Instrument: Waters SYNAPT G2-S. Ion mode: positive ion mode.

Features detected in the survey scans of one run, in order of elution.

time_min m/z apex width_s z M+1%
10.99 661.489 1.9e3 23 - -
10.99 689.426 1.8e3 20 - -
11.04 229.141 1.1e4 248 - -
11.04 857.601 2.1e3 55 - -
11.04 749.463 1.8e3 49 - -
11.22 617.513 5.3e3 17 - -
11.22 601.875 2.0e3 136 - -
11.22 559.517 1.8e3 29 - -
11.27 114.091 2.7e3 235 - -
11.27 519.377 2.0e3 17 - -
11.37 823.607 7.9e3 15 - -
11.37 751.523 6.5e3 15 1 57
11.37 878.585 6.0e3 12 - -
11.37 807.634 5.6e3 15 - -
11.37 194.118 2.6e3 226 - -
11.37 104.107 2.4e3 168 - -
11.37 150.027 2.1e3 47 - -
11.37 299.257 1.9e3 23 - -
11.37 617.885 1.8e3 29 - -
11.42 411.309 2.1e3 41 - -
11.42 906.685 2.0e3 50 - -
11.47 584.472 2.0e3 64 - -
11.52 665.529 2.9e3 70 - -
11.52 693.621 1.8e3 23 - -
11.57 264.269 8.5e3 14 - -
11.57 164.128 3.6e3 373 - -
11.57 579.862 2.0e3 38 - -
11.57 521.455 2.0e3 72 - -
11.57 289.253 1.9e3 20 - -
11.57 773.615 1.8e3 26 - -
11.65 121.966 2.2e3 101 - -
11.65 670.449 2.0e3 29 - -
11.70 252.144 2.5e3 232 - -
11.70 519.379 2.1e3 29 - -
11.70 182.063 1.9e3 15 - -
11.75 321.131 2.4e3 219 - -
11.75 565.854 2.0e3 70 - -
11.75 513.323 1.9e3 46 - -
11.75 491.372 1.8e3 15 - -
11.80 852.586 6.0e3 23 - -
11.80 560.502 3.3e3 93 - -
11.80 595.370 2.9e3 376 - -
11.80 277.105 2.5e3 226 - -
11.80 538.520 2.1e3 55 - -
11.85 121.040 3.1e3 222 - -
11.85 267.172 2.0e3 43 - -
11.85 219.138 2.0e3 15 - -
11.85 261.148 1.9e3 32 - -
11.85 749.036 1.9e3 20 - -
11.90 337.273 4.6e3 32 - -
11.90 576.476 3.1e3 93 - -
11.90 365.161 2.2e3 104 - -
11.90 149.133 2.0e3 23 - -
11.90 132.102 1.8e3 35 - -
11.95 309.204 3.6e3 244 - -
11.95 409.181 2.3e3 219 - -
11.95 327.229 2.2e3 210 - -
11.95 634.450 2.2e3 136 - -
11.95 319.226 2.0e3 41 - -
12.00 317.115 2.9e3 226 - -
12.00 683.925 2.5e3 226 - -
12.00 312.167 2.1e3 122 - -
12.00 350.304 2.0e3 37 - -
12.00 385.234 2.0e3 14 - -
12.00 650.967 2.0e3 24 - -
12.00 700.559 1.8e3 47 - -
12.05 308.207 3.1e3 238 - -
12.05 857.601 2.1e3 20 - -
12.05 427.283 2.0e3 93 - -
12.13 344.227 2.0e3 191 - -
12.18 605.550 7.8e3 17 - -
12.18 746.568 7.3e3 17 - -
12.18 465.339 2.6e3 160 - -
12.18 172.095 2.3e3 213 - -
12.18 709.494 2.0e3 90 - -
12.18 701.531 2.0e3 52 - -
12.18 397.295 2.0e3 20 - -
12.18 241.203 1.9e3 52 - -
12.23 641.511 1.1e4 55 - -
12.23 656.536 4.8e3 32 - -
12.23 602.522 3.2e3 49 - -
12.23 195.149 2.2e3 90 - -
12.28 696.649 1.1e4 61 1 49
12.28 491.373 2.1e3 61 - -
12.33 581.400 1.1e4 15 - -
12.33 558.414 2.2e3 90 - -
12.38 643.521 2.0e3 32 - -
12.38 319.226 1.9e3 12 - -
12.43 799.668 6.5e3 12 - -
12.43 149.107 2.8e3 238 - -
12.43 565.855 1.9e3 26 - -
12.43 225.179 1.9e3 32 - -
12.49 267.158 2.1e3 107 - -
12.54 773.651 6.2e3 14 - -
12.54 437.313 2.2e3 46 - -
12.54 579.862 2.0e3 38 - -
12.61 152.989 2.0e3 46 - -
12.61 651.472 1.9e3 46 - -
12.66 310.235 2.2e3 191 - -
12.66 773.616 2.1e3 52 - -
12.66 385.234 2.0e3 20 - -
12.66 333.147 1.8e3 75 - -
12.72 173.079 5.6e3 297 - -
12.72 588.550 5.6e3 84 - -
12.72 604.525 3.0e3 55 - -
12.72 472.321 2.7e3 226 - -
12.72 573.359 2.6e3 238 - -
12.77 648.437 2.4e3 187 - -
12.77 273.167 2.3e3 213 - -
12.82 132.102 2.0e3 49 - -
12.82 210.159 2.0e3 58 - -
12.92 421.336 1.7e3 15 - -
13.02 303.232 2.3e3 72 - -
13.02 513.322 1.9e3 23 - -
13.10 233.078 8.2e3 454 - -
13.10 799.668 5.8e3 14 - -
13.10 350.303 1.7e3 26 - -
13.30 409.279 4.1e3 247 - -
13.30 609.880 3.0e3 244 - -
13.30 557.347 2.9e3 238 - -
13.30 587.867 2.6e3 226 - -
13.35 250.178 3.9e3 289 - -
13.35 705.436 3.8e3 382 - -
13.35 719.445 3.3e3 244 - -
13.40 475.324 3.9e3 251 - -
13.40 137.096 3.1e3 244 - -
13.40 660.438 2.7e3 224 - -
13.45 428.374 1.2e4 634 - -
13.45 755.534 8.6e3 171 2 66
13.45 734.019 8.1e3 41 - -
13.45 535.399 7.6e3 264 2 51
13.45 619.470 4.7e3 136 - -
13.45 1140.818 4.3e3 23 - -
13.45 778.045 3.7e3 79 - -
13.45 214.253 3.5e3 247 - -
13.50 557.412 1.1e4 254 2 61
13.50 814.074 7.2e3 32 2 57
13.50 473.320 6.3e3 119 - -
13.50 1008.740 5.4e3 29 - -
13.50 964.713 5.3e3 29 - -
13.50 876.659 5.1e3 23 - -
13.50 1052.765 4.7e3 23 - -
13.50 836.087 4.6e3 20 - -
13.50 1184.845 4.3e3 20 - -
13.50 628.955 4.3e3 29 - -
13.50 1096.792 4.2e3 26 - -
13.50 647.933 4.2e3 23 2 85
13.50 529.371 4.2e3 254 - -
13.50 673.489 4.1e3 50 - -
13.58 540.901 6.5e3 29 - -
13.58 336.326 5.9e3 203 - -
13.58 584.927 5.8e3 29 2 89
13.58 562.915 5.8e3 29 2 87
13.58 388.394 5.6e3 215 - -
13.58 700.560 5.6e3 26 - -
13.58 606.941 5.2e3 26 - -
13.58 832.632 4.8e3 29 - -
13.58 920.685 4.7e3 29 - -
13.58 629.510 4.3e3 81 - -
13.58 669.946 3.8e3 49 - -
13.58 744.578 3.8e3 75 - -
13.58 650.968 3.8e3 14 2 100
13.58 692.463 3.6e3 216 - -
13.58 533.385 3.1e3 248 - -
13.63 783.573 1.2e4 81 1 58
13.63 505.388 9.0e3 44 - -
13.63 518.889 6.6e3 29 - -
13.63 279.159 5.8e3 61 - -
13.63 503.326 5.0e3 52 - -
13.63 497.380 4.9e3 102 - -
13.63 420.317 4.8e3 38 - -
13.63 656.539 4.1e3 70 - -
13.63 906.684 3.9e3 32 - -
13.63 714.586 3.6e3 23 - -
13.63 474.863 3.6e3 14 - -
13.63 251.046 3.4e3 396 - -
13.63 652.410 3.3e3 753 - -
13.68 393.299 9.6e3 373 - -
13.68 391.284 8.9e3 58 - -
13.68 113.133 8.8e3 180 - -
13.68 728.591 8.7e3 35 1 50
13.68 368.425 7.7e3 38 - -
13.68 566.568 7.2e3 81 - -
13.68 167.034 6.1e3 81 - -
13.68 773.613 5.2e3 32 - -
13.68 141.164 4.1e3 24 - -
13.68 617.451 3.5e3 35 - -
13.68 261.148 3.5e3 61 - -
13.73 689.530 9.4e3 90 - -
13.73 71.086 8.4e3 81 - -
13.73 303.304 6.8e3 194 - -
13.73 455.336 6.8e3 180 - -
13.73 640.537 5.4e3 38 - -
13.73 85.101 5.1e3 41 - -
13.73 596.508 4.6e3 35 - -
13.73 421.331 3.7e3 15 - -
13.78 275.164 1.2e4 52 - -
13.78 226.216 3.9e3 55 - -
13.78 121.101 3.7e3 75 - -
13.78 393.210 3.4e3 20 - -
